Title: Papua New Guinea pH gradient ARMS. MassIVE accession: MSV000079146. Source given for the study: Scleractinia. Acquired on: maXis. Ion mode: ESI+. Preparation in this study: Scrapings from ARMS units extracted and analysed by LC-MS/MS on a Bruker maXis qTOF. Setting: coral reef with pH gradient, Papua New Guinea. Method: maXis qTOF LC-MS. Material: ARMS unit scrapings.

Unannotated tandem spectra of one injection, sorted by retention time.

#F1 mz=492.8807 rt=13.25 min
90.9906 7
158.9827 16
220.9594 100
222.9655 5
226.9787 9
278.9188 5
287.2232 5
288.9545 39
350.9325 5
491.3726 5

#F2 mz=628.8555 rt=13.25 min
158.9833 16
200.9730 16
220.9611 15
226.9786 24
285.0987 7
288.9543 100
289.9532 17
290.9571 7
356.9527 22
424.9638 9

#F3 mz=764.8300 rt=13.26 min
226.9762 66
288.9557 100
289.9573 37
356.9541 48
424.9495 80
425.9356 24
460.9320 18
492.9408 26
580.1578 17
752.8768 20

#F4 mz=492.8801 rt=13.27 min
90.9795 9
158.9644 11
220.9328 81
226.9493 22
269.8806 8
288.9206 100
289.9286 13
311.8675 8
418.8767 13
491.2897 11

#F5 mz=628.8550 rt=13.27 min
158.9609 15
220.9334 24
226.9520 20
288.9213 100
289.9237 17
350.8939 9
362.9297 7
418.8808 9
424.8964 14
541.2198 7

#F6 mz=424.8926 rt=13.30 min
90.9746 16
152.9498 15
214.9217 41
220.9344 100
232.9317 55
250.9406 27
288.9169 16
308.8942 21
364.9036 18
365.1967 19

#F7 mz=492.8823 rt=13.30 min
106.9512 20
158.9670 16
214.9206 27
220.9351 90
226.9453 17
232.9254 17
256.9069 20
272.9396 17
288.9235 100
453.1866 17

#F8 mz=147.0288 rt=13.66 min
93.0699 14
103.9451 14
106.0056 22
120.0835 20
122.0169 13
124.0145 15
131.9635 12
133.9577 18
134.0953 54
135.1025 100
